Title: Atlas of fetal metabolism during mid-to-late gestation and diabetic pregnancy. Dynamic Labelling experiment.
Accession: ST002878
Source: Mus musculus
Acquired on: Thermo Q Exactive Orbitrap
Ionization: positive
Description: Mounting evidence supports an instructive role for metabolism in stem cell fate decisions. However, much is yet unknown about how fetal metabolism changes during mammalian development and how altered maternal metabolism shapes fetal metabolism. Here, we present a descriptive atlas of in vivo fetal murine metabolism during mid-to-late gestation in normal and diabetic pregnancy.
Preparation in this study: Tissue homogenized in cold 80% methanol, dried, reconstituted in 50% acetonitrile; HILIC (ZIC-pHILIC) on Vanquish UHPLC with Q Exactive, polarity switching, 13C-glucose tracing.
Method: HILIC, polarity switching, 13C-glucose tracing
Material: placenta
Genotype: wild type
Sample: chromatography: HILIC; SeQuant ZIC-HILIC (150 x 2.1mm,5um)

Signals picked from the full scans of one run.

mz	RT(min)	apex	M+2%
152.070	20.92	4.5e3	-
294.056	20.92	4.1e3	-
135.076	20.92	3.5e3	-
567.979	20.92	3.4e3	-
218.110	20.97	7.5e3	-
183.138	20.97	4.5e3	-
440.874	20.97	3.3e3	-
774.776	20.97	3.2e3	-
200.938	21.03	4.2e3	-
378.887	21.03	3.0e3	-
298.922	21.08	5.5e3	-
95.061	21.14	1.1e5	-
235.080	21.14	6.5e4	-
212.061	21.14	5.9e3	-
153.066	21.14	3.8e3	-
218.948	21.19	4.6e4	-
216.066	21.19	1.4e4	-
494.848	21.19	1.2e4	-
340.881	21.19	4.3e3	-
594.806	21.19	3.5e3	-
362.022	21.19	3.4e3	-
129.957	21.19	3.2e3	-
416.871	21.25	1.1e4	-
284.920	21.25	4.8e3	-
90.055	21.25	4.5e3	-
100.979	21.25	4.4e3	-
163.039	21.25	4.4e3	-
124.097	21.25	3.6e3	-
159.076	21.25	3.3e3	-
445.164	21.30	4.9e4	11
140.971	21.30	4.0e4	-
338.894	21.30	1.2e4	-
200.950	21.30	1.1e4	-
125.060	21.30	5.6e3	-
344.887	21.30	4.7e3	-
129.091	21.30	4.4e3	-
143.070	21.30	4.2e3	-
177.127	21.30	3.9e3	-
206.025	21.30	3.8e3	-
168.102	21.30	3.1e3	-
83.086	21.30	3.0e3	-
186.149	21.30	2.9e3	-
278.928	21.36	1.1e4	-
275.956	21.36	4.0e3	-
379.873	21.36	3.5e3	-
144.138	21.41	3.4e3	-
184.920	21.41	2.8e3	-
353.920	21.47	6.3e3	-
300.909	21.47	3.9e3	-
171.102	21.47	3.7e3	-
376.837	21.47	3.6e3	-
105.070	21.47	3.6e3	-
274.944	21.52	9.3e4	-
212.108	21.52	2.3e4	-
212.127	21.52	9.1e3	-
144.043	21.52	7.2e3	-
352.937	21.52	5.2e3	-
148.097	21.52	4.7e3	-
786.782	21.52	3.8e3	-
322.921	21.52	2.9e3	-
214.099	21.58	7.0e4	-
212.078	21.58	1.5e4	-
194.098	21.58	8.4e3	-
394.876	21.58	4.7e3	-
263.082	21.58	3.7e3	-
88.076	21.63	8.8e4	-
242.158	21.63	7.4e3	-
122.060	21.63	6.3e3	-
171.109	21.63	5.9e3	-
240.170	21.63	4.4e3	-
123.067	21.63	4.2e3	-
171.120	21.63	3.9e3	-
392.286	21.63	2.7e3	-
219.983	21.69	2.5e4	-
254.063	21.69	7.4e3	-
199.997	21.69	6.3e3	-
471.882	21.69	6.2e3	-
115.964	21.69	6.2e3	-
368.894	21.69	4.6e3	-
133.101	21.69	4.1e3	-
193.095	21.74	8.8e4	-
334.910	21.74	1.1e4	-
585.990	21.74	7.1e3	-
215.102	21.74	7.0e3	-
222.946	21.74	5.3e3	-
415.887	21.74	4.5e3	-
113.090	21.74	4.1e3	-
156.138	21.74	3.6e3	-
227.201	21.74	3.2e3	-
293.946	21.74	3.1e3	-
258.966	21.74	2.8e3	-
197.017	21.79	5.8e4	-
423.182	21.79	1.4e4	-
334.960	21.79	7.1e3	-
212.061	21.79	7.0e3	-
394.889	21.79	6.6e3	-
294.918	21.79	4.3e3	-
262.143	21.79	4.0e3	-
183.138	21.79	3.7e3	-
332.185	21.79	3.4e3	-
